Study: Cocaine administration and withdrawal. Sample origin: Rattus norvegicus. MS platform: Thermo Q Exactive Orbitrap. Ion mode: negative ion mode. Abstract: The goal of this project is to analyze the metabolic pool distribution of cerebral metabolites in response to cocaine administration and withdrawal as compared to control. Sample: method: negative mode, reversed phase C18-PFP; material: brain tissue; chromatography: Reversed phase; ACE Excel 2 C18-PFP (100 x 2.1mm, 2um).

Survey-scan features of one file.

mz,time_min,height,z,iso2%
933.7,5.81,7.8e3,-,-
798.1,5.81,7.2e3,-,-
666.1,5.81,7.2e3,-,-
900.2,5.81,6.6e3,-,-
584.3,5.81,6.5e3,-,-
611.3,5.81,6.0e3,-,-
428.9,5.81,5.9e3,-,-
291.3,5.82,2.4e4,-,-
675.4,5.82,1.9e4,-,-
656.9,5.82,1.6e4,-,-
393.2,5.82,1.6e4,-,-
405.4,5.82,1.5e4,-,-
273.1,5.82,1.4e4,-,-
326.6,5.82,1.2e4,-,-
919.3,5.82,1.0e4,-,-
998.8,5.82,9.8e3,-,-
741.7,5.82,9.5e3,-,-
885.5,5.82,9.5e3,-,-
912.1,5.82,9.4e3,-,-
780.2,5.82,8.8e3,-,-
858.4,5.82,8.8e3,-,-
709.6,5.82,8.0e3,-,-
752.4,5.82,7.8e3,-,-
708.2,5.82,6.2e3,-,-
876.6,5.82,2.4e4,-,-
704.6,5.82,1.6e4,-,-
397.4,5.82,1.3e4,-,-
441.2,5.82,1.3e4,-,-
986.1,5.82,1.2e4,-,-
608.7,5.82,1.1e4,-,-
349.6,5.82,1.1e4,-,-
943.1,5.82,1.0e4,-,-
841.7,5.82,9.7e3,-,-
978.9,5.82,9.0e3,-,-
373.2,5.82,8.4e3,-,-
693.9,5.82,8.2e3,-,-
229.1,5.82,8.2e3,-,-
946.4,5.82,8.2e3,-,-
757.9,5.82,8.0e3,-,-
370.4,5.82,7.4e3,-,-
257.3,5.82,6.8e3,-,-
491.4,5.82,6.0e3,-,-
901.8,5.83,2.2e4,-,-
676.6,5.83,2.0e4,-,-
966.4,5.83,1.3e4,-,-
809.7,5.83,1.2e4,-,-
908.9,5.83,1.2e4,-,-
651.4,5.83,1.1e4,-,-
627.3,5.83,1.1e4,-,-
629.6,5.83,1.1e4,-,-
941.9,5.83,8.6e3,-,-
911.7,5.83,8.5e3,-,-
894.7,5.83,8.5e3,-,-
991.5,5.83,8.4e3,-,-
973.8,5.83,8.3e3,-,-
621.7,5.83,8.2e3,-,-
679.5,5.83,8.2e3,-,-
765.6,5.83,6.7e3,-,-
580.6,5.83,6.6e3,-,-
228.3,5.83,6.2e3,-,-
385.0,5.83,6.0e3,-,-
630.8,5.84,3.3e4,-,-
683.6,5.84,1.8e4,-,-
398.8,5.84,1.7e4,-,-
881.8,5.84,1.5e4,-,-
475.4,5.84,1.5e4,-,-
863.8,5.84,1.4e4,-,-
893.1,5.84,1.2e4,-,-
801.6,5.84,1.1e4,-,-
900.7,5.84,1.0e4,-,-
862.9,5.84,9.1e3,-,-
231.2,5.84,8.9e3,-,-
757.4,5.84,8.6e3,-,-
944.9,5.84,7.6e3,-,-
959.6,5.84,7.2e3,-,-
447.5,5.85,3.1e4,1,-
789.5,5.85,2.4e4,-,-
951.9,5.85,1.5e4,-,-
931.2,5.85,1.5e4,-,-
913.2,5.85,1.5e4,-,-
341.2,5.85,1.4e4,-,-
928.3,5.85,1.2e4,-,-
792.6,5.85,1.2e4,-,-
787.5,5.85,1.2e4,-,-
507.5,5.85,1.2e4,-,-
601.1,5.85,1.2e4,-,-
370.9,5.85,1.1e4,-,-
964.6,5.85,9.8e3,-,-
746.6,5.85,8.0e3,1,-
896.7,5.85,7.4e3,-,-
948.9,5.85,7.3e3,-,-
356.9,5.85,3.5e4,1,-
864.3,5.85,2.1e4,-,-
954.3,5.85,1.6e4,1,-
825.4,5.85,1.3e4,-,-
965.8,5.85,1.3e4,-,-
887.4,5.85,1.1e4,1,-
869.9,5.85,9.8e3,-,-
980.9,5.85,9.0e3,-,-
249.2,5.85,8.8e3,-,-
843.2,5.85,8.5e3,-,-
808.9,5.85,7.7e3,-,-
823.7,5.85,5.9e3,-,-
671.0,5.86,3.6e4,-,-
632.7,5.86,2.8e4,1,-
631.7,5.86,2.3e4,-,-
636.9,5.86,2.2e4,-,-
925.7,5.86,2.1e4,-,-
828.1,5.86,1.6e4,-,-
354.6,5.86,1.3e4,-,-
847.6,5.86,1.2e4,1,-
621.1,5.86,1.2e4,-,-
592.6,5.86,1.1e4,-,-
950.1,5.86,1.1e4,-,-
999.6,5.86,1.0e4,-,-
957.4,5.86,1.0e4,-,-
733.6,5.86,8.9e3,-,-
111.0,5.86,7.7e3,-,-
452.5,5.86,7.1e3,-,-
934.6,5.86,6.7e3,-,-
594.6,5.86,6.6e3,-,-
400.9,5.87,3.4e4,1,-
517.5,5.87,3.0e4,-,-
902.9,5.87,2.8e4,-,-
683.1,5.87,2.5e4,-,-
657.9,5.87,2.3e4,-,-
671.5,5.87,2.3e4,1,-
937.9,5.87,1.6e4,1,-
673.5,5.87,1.4e4,-,-
356.2,5.87,1.2e4,-,-
804.3,5.87,1.1e4,-,-
948.2,5.87,1.1e4,-,-
604.7,5.87,1.0e4,-,-
639.8,5.87,9.5e3,-,-
406.4,5.87,8.8e3,-,-
399.6,5.87,8.5e3,-,-
137.1,5.87,7.4e3,-,-
853.7,5.87,9.8e3,-,-
605.8,5.87,9.4e3,-,-
689.3,5.87,9.1e3,-,-
956.5,5.87,7.9e3,-,-
881.1,5.87,6.8e3,-,-
246.9,5.87,6.5e3,-,-
354.9,5.88,2.6e4,-,-
977.8,5.88,1.0e4,-,-
726.6,5.88,1.0e4,-,-
968.4,5.88,9.0e3,-,-
602.4,5.88,8.9e3,-,-
921.6,5.88,7.7e3,-,-
641.6,5.88,7.0e3,-,-
625.4,5.88,6.4e3,-,-
499.0,5.88,6.4e3,-,-
975.6,5.88,6.3e3,-,-
644.7,5.88,6.3e3,-,-
394.3,5.88,5.9e3,-,-
378.3,5.88,5.8e3,-,-
847.1,5.89,2.1e4,-,-
786.4,5.89,2.0e4,-,-
864.7,5.89,1.5e4,-,-
596.2,5.89,1.4e4,-,-
115.0,5.89,1.4e4,-,-
794.6,5.89,1.2e4,-,-
927.9,5.89,1.2e4,-,-
597.2,5.89,1.1e4,1,-
933.4,5.89,1.1e4,1,-
947.3,5.89,1.0e4,-,-
958.3,5.89,1.0e4,1,-
619.9,5.89,1.0e4,-,-
945.3,5.89,1.0e4,1,-
699.3,5.89,8.4e3,-,-
466.4,5.89,8.3e3,-,-
586.6,5.89,7.0e3,-,-
973.0,5.89,7.0e3,-,-
462.4,5.89,6.9e3,-,-
663.3,5.89,3.5e4,-,-
582.0,5.89,2.7e4,1,-
724.5,5.89,2.5e4,-,-
884.9,5.89,1.7e4,-,-
392.6,5.89,1.5e4,-,-
369.4,5.89,1.5e4,-,-
918.0,5.89,1.3e4,-,-
400.1,5.89,1.2e4,-,-
608.2,5.89,1.2e4,-,-
863.2,5.89,1.2e4,-,-
926.0,5.89,1.2e4,-,-
373.3,5.89,1.2e4,-,-
908.4,5.89,1.1e4,-,-
741.5,5.89,1.0e4,-,-
987.4,5.89,9.9e3,-,-
721.6,5.89,8.5e3,-,-
844.9,5.89,8.0e3,-,-
189.0,5.89,7.2e3,-,-
682.6,5.90,3.1e4,1,-
368.4,5.90,2.9e4,-,-
892.1,5.90,2.3e4,-,-
902.2,5.90,1.9e4,-,-
433.4,5.90,1.9e4,-,-
886.0,5.90,1.6e4,-,-
849.1,5.90,1.4e4,-,-
805.4,5.90,1.4e4,-,-
